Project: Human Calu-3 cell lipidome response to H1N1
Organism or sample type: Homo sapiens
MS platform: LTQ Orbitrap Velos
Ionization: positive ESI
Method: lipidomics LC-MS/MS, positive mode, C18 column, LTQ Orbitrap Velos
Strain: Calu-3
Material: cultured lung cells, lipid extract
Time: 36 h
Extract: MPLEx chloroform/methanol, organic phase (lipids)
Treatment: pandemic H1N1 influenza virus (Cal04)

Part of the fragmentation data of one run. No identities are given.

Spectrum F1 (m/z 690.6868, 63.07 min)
**over 60%** 690.6838
**25 to 60%** 184.0133 / 565.4450
**5 to 25%** 579.3456 / 672.6251 / 673.6015 / 616.7347 / 265.2540 / 630.6154
**up to 5%** 453.3787

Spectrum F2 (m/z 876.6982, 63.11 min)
**over 60%** 735.6857 / 876.7080 / 183.9841
**25 to 60%** 817.6362 / 693.6138 / 858.6367
**5 to 25%** 833.7140 / 492.3912 / 493.4449 / 714.5737

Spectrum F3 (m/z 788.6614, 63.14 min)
**over 60%** 184.0405
**5 to 25%** 745.4583 / 687.7412 / 780.4639 / 770.8655 / 746.7175 / 772.2908 / 506.2442 / 771.5684
**up to 5%** 503.1730

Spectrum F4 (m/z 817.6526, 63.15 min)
**over 60%** 183.9909
**5 to 25%** 185.0094 / 758.5745
**up to 5%** 799.4712 / 632.6022 / 757.8138 / 579.5612 / 704.3774 / 639.3840 / 719.5706

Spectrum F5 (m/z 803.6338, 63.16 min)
**over 60%** 662.6560
**25 to 60%** 184.0044
**5 to 25%** 661.7468 / 707.3776 / 785.8007
**up to 5%** 185.0503 / 186.0681 / 708.5382 / 760.5800 / 761.5637

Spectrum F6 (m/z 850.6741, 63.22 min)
**over 60%** 807.6367
**25 to 60%** 709.7773
**5 to 25%** 791.6100 / 184.0982 / 727.6174
**up to 5%** 667.5586 / 790.6946 / 792.5989 / 808.5652 / 493.4475

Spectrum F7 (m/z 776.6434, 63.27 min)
**over 60%** 183.9949
**25 to 60%** 184.9795
**5 to 25%** 186.1385
**up to 5%** 652.7197 / 591.5718 / 733.5237 / 635.8126 / 392.3663 / 759.2505 / 512.9221

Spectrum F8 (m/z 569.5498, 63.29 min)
**over 60%** 551.3839
**25 to 60%** 527.1701 / 509.5244
**5 to 25%** 495.8953 / 399.0811 / 511.3311 / 210.9547 / 499.3285 / 457.4004 / 257.1211

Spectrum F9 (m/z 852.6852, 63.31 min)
**over 60%** 793.7091 / 184.1121 / 809.6534
**25 to 60%** 711.7611 / 834.8007
**5 to 25%** 792.7498 / 729.6077 / 667.4314 / 669.6866 / 710.6841

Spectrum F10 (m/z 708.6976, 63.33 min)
**over 60%** 184.0730
**25 to 60%** 185.0769
**5 to 25%** 146.9819 / 186.0770 / 551.3270 / 295.2816 / 294.2806 / 582.3706 / 309.3037 / 495.2632

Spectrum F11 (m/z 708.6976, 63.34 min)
**over 60%** 690.6975
**25 to 60%** 691.5001 / 663.4285
**5 to 25%** 582.3993 / 581.4999 / 667.2900 / 689.7347 / 184.0180 / 650.8062 / 585.6449

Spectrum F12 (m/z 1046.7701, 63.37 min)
**over 60%** 1029.2930
**25 to 60%** 988.6545 / 863.7247 / 987.0016 / 987.7229 / 414.0025 / 751.9711
**5 to 25%** 884.8890 / 836.7786 / 539.2762

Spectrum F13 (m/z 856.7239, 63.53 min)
**over 60%** 838.7012
**25 to 60%** 797.7632 / 184.0621 / 813.7065 / 769.5190 / 798.7114
**5 to 25%** 715.6532 / 828.9794 / 573.9022 / 600.6249

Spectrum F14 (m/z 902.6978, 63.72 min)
**over 60%** 183.9847
**25 to 60%** 884.7512 / 843.8047
**5 to 25%** 761.6532 / 842.7860 / 883.8395 / 859.7134 / 885.6195 / 493.4759 / 646.5556

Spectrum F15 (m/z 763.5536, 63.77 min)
**over 60%** 184.0246
**25 to 60%** 665.5232 / 639.6160
**5 to 25%** 185.0691 / 617.6133 / 745.8304 / 745.1432
**up to 5%** 578.6489 / 754.4088 / 186.0596

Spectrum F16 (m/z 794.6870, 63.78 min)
**over 60%** 184.0728
**5 to 25%** 493.3871 / 146.9815 / 735.5276 / 495.4037 / 605.5486 / 109.1011 / 264.2682 / 589.5536 / 611.5346

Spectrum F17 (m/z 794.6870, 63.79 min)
**over 60%** 735.5647
**25 to 60%** 614.7350 / 264.3154 / 495.5609
**5 to 25%** 632.7397 / 493.4318 / 736.5221 / 670.6971 / 616.7373 / 765.2985

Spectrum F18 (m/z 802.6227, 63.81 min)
**over 60%** 661.6924
**25 to 60%** 184.0193
**5 to 25%** 185.0440
**up to 5%** 186.0732 / 784.8245 / 759.6932 / 662.5956

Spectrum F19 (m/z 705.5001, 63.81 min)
**over 60%** 579.3586 / 453.2181 / 705.4998
**25 to 60%** 327.0775 / 184.0729
**up to 5%** 185.0766

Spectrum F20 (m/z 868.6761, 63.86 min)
**over 60%** 770.5360 / 184.0299 / 850.9431
**25 to 60%** 849.8361 / 528.4552 / 825.5685 / 464.3440 / 698.5416 / 611.5836 / 306.0046

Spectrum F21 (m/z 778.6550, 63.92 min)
**over 60%** 146.9815 / 654.6135 / 184.0727
**25 to 60%** 185.0763
**5 to 25%** 186.0771 / 614.6199 / 98.0965 / 392.3872
**up to 5%** 187.0811 / 95.0855

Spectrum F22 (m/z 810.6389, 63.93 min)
**over 60%** 184.0729 / 146.9816
**25 to 60%** 751.5630
**5 to 25%** 207.9976 / 605.5981 / 627.5132 / 264.2680 / 337.2734 / 363.2889 / 627.6033

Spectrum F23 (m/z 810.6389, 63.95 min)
**over 60%** 751.6798
**25 to 60%** 630.7145
**5 to 25%** 648.8042 / 627.6204 / 792.7073 / 605.8900
**up to 5%** 793.4884 / 565.1284 / 610.6184 / 730.0449

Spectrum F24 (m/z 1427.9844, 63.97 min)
**over 60%** 1410.3319 / 602.5245
**25 to 60%** 851.3750 / 1129.9666 / 1113.3054 / 842.4340 / 848.1318 / 1144.6982 / 864.4067 / 756.7107

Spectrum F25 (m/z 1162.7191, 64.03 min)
**over 60%** 1145.2383 / 1144.4974
**25 to 60%** 838.7911 / 1146.1313 / 878.9718 / 639.5266 / 806.5580 / 746.8922 / 1022.8859 / 1102.6508

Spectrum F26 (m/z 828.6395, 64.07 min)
**over 60%** 687.6309 / 184.1001
**5 to 25%** 769.6666 / 798.7948 / 819.4390 / 185.0591 / 785.8038
**up to 5%** 810.7179 / 645.8548 / 798.0542

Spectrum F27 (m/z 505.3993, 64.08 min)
**over 60%** 487.2958
**25 to 60%** 445.2008 / 496.8692 / 475.8621
**5 to 25%** 433.2236 / 351.2845 / 417.4762 / 488.3820 / 419.0580 / 340.3458

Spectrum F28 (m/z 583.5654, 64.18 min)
**over 60%** 485.4359 / 539.8016
**25 to 60%** 565.4219 / 566.8649 / 553.3709 / 312.3438 / 471.1360 / 527.3235 / 277.2912 / 348.0332

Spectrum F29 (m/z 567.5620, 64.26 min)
**over 60%** 310.3034 / 309.2665
**25 to 60%** 298.3204 / 292.3241 / 311.3687 / 141.1239 / 253.3187
**5 to 25%** 297.3605 / 183.2367 / 184.1519

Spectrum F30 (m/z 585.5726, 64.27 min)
**over 60%** 585.5710
**5 to 25%** 567.0920 / 567.7176 / 469.2635
**up to 5%** 576.5974 / 391.3818 / 527.3160 / 568.5507 / 523.3259 / 395.2642
